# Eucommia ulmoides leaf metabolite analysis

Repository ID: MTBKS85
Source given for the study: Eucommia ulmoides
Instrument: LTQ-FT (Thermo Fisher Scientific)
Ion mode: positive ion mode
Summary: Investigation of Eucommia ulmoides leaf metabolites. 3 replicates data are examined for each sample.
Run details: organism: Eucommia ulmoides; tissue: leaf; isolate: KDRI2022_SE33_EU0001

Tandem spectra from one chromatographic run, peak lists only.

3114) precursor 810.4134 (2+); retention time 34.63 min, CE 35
[308.310, 33], [665.829, 162], [666.522, 112], [680.075, 863], [680.962, 61], [722.406, 132], [723.021, 110], [727.739, 91], [736.391, 999], [737.001, 737], [787.893, 196], [788.533, 144], [792.879, 57], [793.649, 91], [801.657, 65], [994.535, 65], [1065.493, 112], [1066.531, 52], [1164.516, 277], [1165.547, 148], [1221.571, 139], [1222.542, 80].

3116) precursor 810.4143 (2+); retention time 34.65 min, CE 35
[308.161, 29], [626.255, 19], [666.078, 147], [679.853, 277], [680.470, 278], [722.621, 139], [727.774, 58], [736.580, 999], [737.392, 113], [788.097, 185], [788.918, 24], [792.600, 27], [793.525, 70], [801.698, 30], [994.497, 50], [1065.462, 88], [1066.574, 35], [1164.529, 174], [1165.576, 89], [1166.502, 24], [1221.556, 67], [1222.582, 45].

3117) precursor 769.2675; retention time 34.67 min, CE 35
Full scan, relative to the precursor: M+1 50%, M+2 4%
[410.254, 35], [419.160, 138], [450.228, 29], [483.248, 48], [543.191, 141], [554.172, 77], [557.227, 74], [559.296, 55], [568.231, 25], [571.348, 188], [572.233, 709], [573.221, 272], [585.258, 60], [589.285, 125], [591.143, 79], [607.182, 999], [608.280, 60], [707.178, 34], [721.219, 184], [725.353, 30], [739.223, 134], [751.222, 296].

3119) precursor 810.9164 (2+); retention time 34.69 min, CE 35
[308.212, 28], [665.841, 82], [666.476, 74], [670.166, 22], [680.045, 528], [680.950, 54], [722.594, 127], [727.662, 41], [736.575, 999], [737.447, 69], [787.893, 105], [788.499, 94], [792.710, 46], [793.433, 55], [801.702, 39], [994.487, 39], [1065.490, 77], [1066.514, 35], [1164.497, 167], [1165.579, 87], [1221.538, 68], [1222.558, 38].

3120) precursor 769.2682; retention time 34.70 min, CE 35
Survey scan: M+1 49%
[392.138, 48], [393.140, 32], [410.256, 42], [419.139, 102], [450.236, 33], [483.233, 37], [543.154, 114], [554.311, 55], [557.214, 52], [559.192, 61], [571.234, 115], [572.227, 624], [573.236, 262], [585.231, 53], [589.226, 336], [591.334, 54], [607.189, 999], [608.197, 70], [721.228, 151], [725.460, 53], [739.308, 243], [751.233, 309].

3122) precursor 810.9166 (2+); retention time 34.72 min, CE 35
[308.255, 24], [456.236, 18], [666.060, 154], [670.221, 36], [679.801, 300], [680.442, 257], [722.684, 158], [727.750, 47], [736.566, 999], [737.443, 65], [787.919, 98], [788.546, 99], [792.738, 63], [793.619, 65], [801.689, 38], [994.462, 39], [1065.473, 71], [1066.484, 36], [1164.507, 166], [1165.542, 95], [1221.619, 72], [1222.578, 38].

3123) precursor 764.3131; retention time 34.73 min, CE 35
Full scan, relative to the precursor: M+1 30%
[584.359, 134], [585.198, 170], [593.095, 134], [594.184, 255], [599.316, 141], [600.549, 177], [611.289, 209], [612.120, 583], [624.128, 258], [664.798, 191], [674.013, 184], [683.492, 156], [714.896, 165], [715.936, 162], [718.285, 195], [720.133, 473], [728.524, 181], [734.110, 354], [736.181, 216], [742.037, 291], [746.176, 999], [747.392, 154].

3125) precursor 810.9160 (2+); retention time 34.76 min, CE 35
[308.291, 23], [666.069, 132], [670.133, 69], [671.394, 23], [680.076, 506], [681.012, 39], [722.419, 79], [723.064, 69], [727.722, 45], [736.638, 999], [788.086, 177], [792.050, 37], [793.225, 81], [794.057, 30], [801.651, 29], [994.474, 39], [1065.488, 75], [1066.504, 31], [1164.538, 163], [1165.549, 80], [1221.548, 72], [1222.596, 44].

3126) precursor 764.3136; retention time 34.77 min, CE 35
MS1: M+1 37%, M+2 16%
[584.316, 302], [585.324, 232], [600.209, 195], [601.403, 261], [602.391, 302], [611.126, 295], [612.177, 836], [664.853, 227], [673.578, 430], [682.060, 223], [682.947, 668], [693.721, 242], [694.580, 205], [702.421, 224], [720.362, 400], [728.481, 278], [732.357, 336], [734.277, 350], [736.298, 232], [741.269, 200], [746.357, 999], [747.721, 497].

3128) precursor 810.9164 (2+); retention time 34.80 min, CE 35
[308.214, 25], [666.081, 139], [670.148, 69], [679.859, 376], [680.506, 228], [722.615, 142], [727.729, 50], [728.549, 22], [736.586, 999], [737.469, 75], [788.128, 182], [792.101, 39], [792.955, 29], [793.569, 81], [801.772, 37], [994.411, 49], [1065.466, 84], [1066.435, 41], [1164.482, 183], [1165.549, 97], [1221.576, 75], [1222.605, 52].

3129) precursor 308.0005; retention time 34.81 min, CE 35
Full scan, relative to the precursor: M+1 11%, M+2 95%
[175.014, 95], [180.095, 32], [201.979, 295], [208.068, 75], [209.150, 101], [216.020, 24], [223.067, 23], [238.067, 36], [244.046, 904], [245.040, 114], [265.950, 466], [280.004, 999].

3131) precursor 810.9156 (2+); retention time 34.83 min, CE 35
[308.194, 51], [439.249, 36], [666.092, 217], [670.176, 68], [680.038, 906], [680.953, 80], [722.642, 247], [727.913, 94], [736.374, 999], [737.023, 761], [787.872, 190], [788.543, 161], [793.282, 132], [794.018, 35], [801.678, 73], [994.416, 67], [1065.489, 131], [1066.529, 67], [1164.492, 287], [1165.582, 160], [1221.561, 110], [1222.519, 87].

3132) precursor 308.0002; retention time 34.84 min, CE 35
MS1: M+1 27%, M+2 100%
[174.985, 91], [180.085, 28], [201.983, 303], [208.076, 79], [209.162, 104], [216.135, 22], [223.011, 24], [237.994, 34], [239.968, 11], [244.048, 933], [245.112, 135], [265.942, 523], [280.023, 999], [287.174, 17].

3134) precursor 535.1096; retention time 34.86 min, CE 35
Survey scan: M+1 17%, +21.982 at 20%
[287.093, 999], [329.162, 34], [395.177, 17], [499.151, 10], [517.060, 43].

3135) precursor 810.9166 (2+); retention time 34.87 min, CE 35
[308.186, 24], [666.077, 154], [670.183, 23], [680.047, 505], [680.915, 55], [722.644, 143], [727.343, 21], [728.054, 39], [736.574, 999], [737.450, 66], [788.100, 178], [793.212, 66], [794.073, 33], [801.551, 33], [994.433, 38], [1065.497, 90], [1066.534, 33], [1164.524, 167], [1165.552, 103], [1166.634, 21], [1221.564, 74], [1222.505, 48].

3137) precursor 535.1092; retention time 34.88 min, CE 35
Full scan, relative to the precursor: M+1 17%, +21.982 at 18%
[287.096, 999], [329.126, 24], [517.173, 28].

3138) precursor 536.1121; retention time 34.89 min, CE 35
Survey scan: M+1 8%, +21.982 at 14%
[287.160, 704], [288.109, 999], [329.122, 12], [330.158, 29], [396.196, 11], [500.061, 15], [518.047, 53].

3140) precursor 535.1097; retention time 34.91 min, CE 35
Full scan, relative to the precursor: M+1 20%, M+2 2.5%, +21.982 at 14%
[287.109, 999], [329.104, 25], [517.116, 26].

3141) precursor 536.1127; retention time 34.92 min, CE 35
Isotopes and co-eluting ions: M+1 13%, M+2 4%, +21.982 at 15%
[287.145, 681], [288.114, 999], [329.091, 11], [330.180, 28], [396.213, 12], [518.135, 50].

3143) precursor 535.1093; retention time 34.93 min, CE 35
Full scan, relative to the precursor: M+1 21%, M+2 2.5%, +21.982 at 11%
[287.076, 999], [329.144, 23], [517.203, 29].

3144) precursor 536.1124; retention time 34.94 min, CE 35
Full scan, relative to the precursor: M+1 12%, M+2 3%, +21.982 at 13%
[287.141, 680], [288.122, 999], [329.149, 11], [330.094, 28], [396.098, 16], [500.108, 13], [518.063, 53].

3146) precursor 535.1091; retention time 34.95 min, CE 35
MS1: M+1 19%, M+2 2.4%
[287.085, 999], [329.085, 21], [517.052, 23].

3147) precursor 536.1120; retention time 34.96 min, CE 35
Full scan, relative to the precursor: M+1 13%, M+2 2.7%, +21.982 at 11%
[287.085, 627], [288.082, 999], [329.160, 15], [330.125, 27], [396.227, 14], [500.122, 13], [518.150, 54].

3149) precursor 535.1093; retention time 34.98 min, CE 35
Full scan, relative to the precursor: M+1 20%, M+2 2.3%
[287.064, 999], [329.188, 23], [517.175, 30].

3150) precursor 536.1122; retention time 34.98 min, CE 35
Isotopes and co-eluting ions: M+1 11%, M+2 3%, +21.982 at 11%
[287.081, 626], [288.088, 999], [329.070, 16], [330.207, 30], [396.163, 17], [500.121, 10], [518.147, 50].

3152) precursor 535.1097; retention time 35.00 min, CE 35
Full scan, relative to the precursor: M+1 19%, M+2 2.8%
[287.082, 999], [329.095, 22], [517.069, 26].

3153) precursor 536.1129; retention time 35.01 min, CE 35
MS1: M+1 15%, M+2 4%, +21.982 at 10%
[287.165, 675], [288.129, 999], [329.070, 13], [330.092, 29], [396.231, 13], [500.155, 12], [518.155, 50].

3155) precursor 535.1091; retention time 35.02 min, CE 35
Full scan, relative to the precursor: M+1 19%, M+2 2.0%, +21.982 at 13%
[287.099, 999], [329.150, 23], [517.135, 28].

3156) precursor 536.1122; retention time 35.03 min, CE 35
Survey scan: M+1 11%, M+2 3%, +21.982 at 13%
[287.099, 613], [288.090, 999], [329.061, 10], [330.100, 28], [396.210, 13], [500.164, 12], [518.045, 44].

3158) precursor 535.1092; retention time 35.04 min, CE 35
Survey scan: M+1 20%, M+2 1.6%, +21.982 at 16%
[287.093, 999], [329.171, 25], [517.163, 26].

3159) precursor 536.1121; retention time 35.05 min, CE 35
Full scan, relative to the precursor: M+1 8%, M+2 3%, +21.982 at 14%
[287.155, 686], [288.128, 999], [329.122, 12], [330.135, 28], [396.207, 14], [500.055, 13], [518.096, 50].

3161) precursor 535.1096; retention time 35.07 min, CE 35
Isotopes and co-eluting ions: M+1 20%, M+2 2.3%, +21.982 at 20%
[287.069, 999], [329.196, 26], [517.124, 33].

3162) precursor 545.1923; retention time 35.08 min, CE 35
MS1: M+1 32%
[217.092, 25], [231.234, 17], [232.205, 74], [260.158, 616], [360.263, 62], [388.160, 931], [405.157, 999], [413.255, 10], [441.207, 12], [485.301, 21], [501.357, 16].

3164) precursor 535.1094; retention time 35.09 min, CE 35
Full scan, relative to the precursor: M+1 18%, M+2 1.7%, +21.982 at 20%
[287.090, 999], [329.106, 23], [395.189, 11], [517.169, 37].

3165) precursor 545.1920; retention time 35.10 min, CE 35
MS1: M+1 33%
[217.163, 34], [231.132, 18], [232.132, 77], [260.151, 610], [360.163, 54], [388.171, 959], [405.188, 999], [413.257, 11], [485.204, 20], [501.204, 16].

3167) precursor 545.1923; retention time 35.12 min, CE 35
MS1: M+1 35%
[217.173, 27], [230.121, 11], [231.216, 19], [232.195, 88], [260.209, 624], [360.127, 58], [388.131, 961], [405.164, 999], [413.346, 12], [485.210, 24], [501.284, 16], [527.165, 10].

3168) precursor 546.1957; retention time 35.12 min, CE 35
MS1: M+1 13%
[217.072, 21], [218.104, 18], [231.201, 23], [232.156, 51], [233.213, 50], [260.169, 346], [261.157, 482], [360.186, 30], [361.262, 58], [388.169, 367], [389.178, 924], [405.172, 373], [406.142, 999], [413.241, 11], [414.202, 10], [442.361, 11], [486.235, 28], [502.379, 21], [528.209, 13].

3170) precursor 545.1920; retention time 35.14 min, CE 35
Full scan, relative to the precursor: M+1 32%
[217.018, 38], [231.205, 16], [232.195, 82], [260.195, 610], [360.146, 49], [388.138, 939], [405.162, 999], [413.231, 15], [485.144, 27], [501.228, 17], [527.219, 13].

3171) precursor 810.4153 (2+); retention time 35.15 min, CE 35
[308.238, 26], [666.082, 150], [680.046, 516], [680.933, 36], [722.595, 137], [727.714, 61], [728.404, 22], [736.571, 999], [737.458, 63], [788.118, 162], [793.194, 74], [794.074, 33], [801.763, 42], [994.414, 33], [995.391, 22], [1065.465, 76], [1066.499, 34], [1164.518, 175], [1165.563, 99], [1166.541, 22], [1221.556, 67], [1222.547, 43].

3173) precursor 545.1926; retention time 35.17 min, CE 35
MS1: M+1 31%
[217.089, 24], [231.136, 16], [232.139, 82], [260.134, 640], [360.180, 55], [388.142, 984], [405.193, 999], [413.347, 19], [485.179, 23], [501.214, 24], [527.117, 17].

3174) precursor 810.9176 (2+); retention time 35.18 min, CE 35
[308.268, 25], [666.112, 132], [679.862, 355], [680.523, 226], [722.417, 96], [723.170, 55], [727.306, 22], [728.055, 44], [736.586, 999], [737.461, 70], [788.090, 166], [792.721, 34], [793.390, 43], [794.012, 37], [801.550, 33], [994.462, 38], [1065.469, 69], [1066.451, 41], [1164.498, 156], [1165.531, 107], [1221.544, 76], [1222.559, 44].

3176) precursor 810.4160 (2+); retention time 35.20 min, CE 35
[308.215, 34], [538.343, 19], [666.053, 141], [680.080, 501], [681.018, 44], [722.610, 125], [727.672, 43], [736.563, 999], [737.470, 82], [788.119, 186], [792.783, 31], [793.601, 86], [801.692, 37], [994.440, 39], [995.474, 19], [1065.464, 66], [1066.482, 42], [1164.505, 164], [1165.549, 92], [1166.670, 19], [1221.535, 70], [1222.540, 35].

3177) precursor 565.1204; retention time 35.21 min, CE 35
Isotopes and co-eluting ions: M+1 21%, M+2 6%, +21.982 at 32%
[295.215, 14], [317.096, 999], [359.156, 49], [385.215, 15], [401.297, 14], [402.377, 20], [403.305, 17], [406.115, 14], [424.276, 18], [425.329, 24], [433.357, 17], [444.451, 18], [466.412, 27], [483.303, 16], [502.848, 30], [518.929, 35], [521.279, 43], [529.215, 28], [534.718, 21], [535.364, 13], [546.736, 79], [547.401, 76].

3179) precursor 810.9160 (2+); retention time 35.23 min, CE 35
[308.210, 24], [666.020, 127], [680.041, 531], [681.027, 52], [722.423, 111], [723.176, 53], [727.620, 54], [736.582, 999], [737.427, 63], [788.118, 180], [789.009, 23], [793.207, 85], [793.955, 29], [801.890, 31], [994.454, 39], [1065.465, 81], [1066.532, 34], [1164.501, 180], [1165.499, 101], [1166.509, 27], [1221.604, 66], [1222.604, 42].

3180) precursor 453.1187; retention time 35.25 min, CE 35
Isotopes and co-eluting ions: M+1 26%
[191.027, 40], [203.113, 26], [301.093, 278], [313.123, 81], [317.125, 17], [343.106, 999], [435.082, 56].

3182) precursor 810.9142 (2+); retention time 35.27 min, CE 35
[308.192, 47], [666.051, 274], [679.794, 526], [680.497, 422], [722.333, 162], [723.047, 110], [727.628, 80], [736.325, 999], [736.942, 905], [788.095, 313], [788.926, 50], [792.723, 54], [793.582, 134], [801.605, 58], [994.465, 77], [1065.460, 120], [1066.523, 70], [1164.486, 308], [1165.534, 165], [1166.559, 36], [1221.585, 145], [1222.614, 73].

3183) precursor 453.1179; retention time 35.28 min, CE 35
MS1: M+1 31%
[191.037, 31], [203.105, 30], [301.135, 286], [313.062, 88], [317.119, 15], [343.094, 999], [425.235, 11], [435.096, 56].

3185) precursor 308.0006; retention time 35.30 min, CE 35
[106.131, 10], [175.013, 94], [180.072, 34], [202.003, 312], [208.077, 75], [209.145, 95], [216.062, 25], [223.038, 25], [238.040, 31], [240.083, 10], [244.039, 884], [245.129, 134], [265.945, 509], [280.020, 999], [287.155, 40].

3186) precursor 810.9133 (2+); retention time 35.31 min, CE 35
[308.268, 24], [666.063, 133], [666.906, 21], [671.409, 19], [680.033, 509], [680.964, 53], [722.634, 150], [727.718, 65], [736.587, 999], [737.452, 77], [787.845, 119], [788.594, 89], [793.183, 93], [793.968, 36], [801.677, 43], [994.505, 39], [1065.495, 79], [1066.473, 37], [1164.500, 160], [1165.511, 92], [1221.582, 72], [1222.594, 37].

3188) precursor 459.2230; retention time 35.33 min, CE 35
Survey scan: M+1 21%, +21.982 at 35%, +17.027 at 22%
[135.122, 190], [174.215, 30], [175.129, 235], [187.078, 25], [193.147, 429], [211.165, 999], [231.157, 51], [297.283, 35], [301.159, 26], [302.161, 29], [317.132, 31], [319.095, 95], [347.187, 105], [371.056, 30], [373.127, 27], [385.750, 41], [399.253, 36], [413.262, 43], [415.242, 165], [423.082, 211], [440.470, 36], [441.168, 321].

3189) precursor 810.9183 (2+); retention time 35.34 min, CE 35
[308.261, 34], [456.205, 36], [666.066, 221], [680.042, 792], [681.014, 65], [722.643, 206], [727.738, 84], [736.403, 999], [737.004, 725], [780.154, 31], [787.881, 151], [788.574, 149], [793.295, 156], [794.109, 32], [801.737, 68], [994.493, 74], [1065.485, 124], [1066.543, 58], [1164.558, 302], [1165.564, 154], [1221.586, 120], [1222.603, 70].

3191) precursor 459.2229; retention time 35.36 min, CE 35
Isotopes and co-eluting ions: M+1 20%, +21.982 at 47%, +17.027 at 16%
[133.172, 37], [135.083, 145], [175.107, 270], [187.056, 13], [193.167, 384], [211.078, 999], [231.029, 20], [249.091, 13], [319.157, 19], [347.290, 24], [413.151, 12], [415.252, 28], [423.166, 156], [441.016, 248].

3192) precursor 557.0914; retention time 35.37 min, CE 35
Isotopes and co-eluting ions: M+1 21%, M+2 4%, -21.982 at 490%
[227.117, 39], [271.037, 320], [309.059, 107], [453.200, 93], [471.215, 83], [495.350, 19], [513.105, 999], [539.086, 16].

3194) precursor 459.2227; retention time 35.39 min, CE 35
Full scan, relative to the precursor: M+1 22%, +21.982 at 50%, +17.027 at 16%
[133.171, 39], [146.106, 69], [175.187, 210], [193.085, 239], [211.088, 999], [285.097, 26], [297.209, 43], [302.134, 58], [319.207, 82], [335.162, 39], [347.214, 88], [379.136, 24], [385.248, 44], [399.197, 30], [413.287, 26], [415.252, 124], [423.062, 171], [427.406, 26], [431.264, 27], [440.539, 30], [441.184, 257], [444.137, 43].

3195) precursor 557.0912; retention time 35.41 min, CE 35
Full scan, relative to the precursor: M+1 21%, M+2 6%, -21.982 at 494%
[227.166, 38], [271.057, 302], [309.040, 95], [453.177, 79], [471.146, 75], [495.360, 22], [513.124, 999], [539.190, 20].

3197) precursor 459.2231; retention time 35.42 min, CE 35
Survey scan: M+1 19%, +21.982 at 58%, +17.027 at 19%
[135.131, 170], [193.085, 348], [211.046, 999], [285.207, 55], [302.122, 70], [313.146, 59], [319.175, 307], [327.331, 67], [335.185, 73], [347.059, 81], [355.184, 79], [377.244, 65], [399.306, 87], [413.279, 75], [415.271, 245], [423.181, 233], [428.846, 47], [431.274, 53], [441.071, 519], [444.174, 53], [449.702, 49], [450.351, 59].

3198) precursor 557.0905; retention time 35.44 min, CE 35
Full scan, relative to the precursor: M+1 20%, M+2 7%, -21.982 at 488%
[227.133, 42], [271.045, 316], [309.127, 114], [395.163, 11], [453.163, 90], [471.213, 78], [495.222, 20], [513.095, 999], [539.279, 27].

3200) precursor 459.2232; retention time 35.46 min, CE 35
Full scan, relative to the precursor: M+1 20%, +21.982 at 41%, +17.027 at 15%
[146.014, 336], [174.181, 176], [175.154, 352], [193.190, 368], [211.250, 608], [232.182, 101], [297.249, 163], [302.174, 209], [319.141, 376], [327.258, 114], [335.153, 264], [382.989, 127], [399.134, 356], [413.029, 96], [415.254, 272], [423.116, 148], [428.411, 153], [429.195, 108], [431.370, 134], [441.195, 999], [442.172, 158], [444.192, 163].

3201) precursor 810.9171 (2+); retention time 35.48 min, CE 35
[456.160, 22], [666.079, 165], [680.056, 583], [681.004, 47], [722.606, 141], [727.760, 46], [736.570, 999], [737.407, 84], [788.103, 198], [788.971, 25], [792.779, 37], [793.393, 55], [794.062, 43], [801.733, 32], [994.453, 44], [1065.471, 85], [1066.458, 39], [1164.571, 193], [1165.548, 96], [1166.526, 22], [1221.577, 89], [1222.556, 43].

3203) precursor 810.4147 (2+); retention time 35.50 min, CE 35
[308.167, 61], [456.328, 46], [665.849, 178], [666.524, 107], [679.794, 549], [680.484, 529], [722.347, 165], [723.040, 140], [727.750, 99], [736.319, 999], [736.981, 977], [788.109, 289], [788.932, 45], [793.405, 171], [802.045, 42], [994.456, 66], [1065.490, 125], [1066.444, 80], [1164.489, 351], [1165.534, 173], [1221.548, 137], [1222.625, 78].

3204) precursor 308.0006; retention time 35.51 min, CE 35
[175.024, 89], [180.133, 27], [201.967, 297], [208.094, 74], [209.193, 89], [215.990, 23], [223.020, 20], [238.015, 33], [244.065, 892], [245.083, 131], [265.986, 486], [279.993, 999].

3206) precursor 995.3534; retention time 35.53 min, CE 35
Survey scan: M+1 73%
[439.129, 61], [453.135, 31], [483.205, 33], [619.382, 26], [636.112, 27], [637.223, 95], [645.235, 28], [647.221, 25], [649.234, 60], [665.227, 72], [709.256, 67], [769.312, 42], [781.307, 19], [783.306, 39], [797.358, 87], [798.260, 475], [799.260, 94], [801.371, 17], [833.274, 999], [834.308, 36], [947.287, 45], [965.237, 70].

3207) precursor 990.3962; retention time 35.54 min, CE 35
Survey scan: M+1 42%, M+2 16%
[705.256, 207], [765.616, 323], [766.470, 270], [771.217, 195], [788.943, 218], [791.150, 240], [803.822, 209], [809.476, 970], [810.414, 696], [827.334, 386], [828.411, 767], [833.263, 191], [838.807, 451], [909.465, 184], [913.512, 210], [928.266, 246], [946.370, 395], [958.428, 543], [968.044, 192], [971.693, 566], [972.504, 999], [973.797, 264].
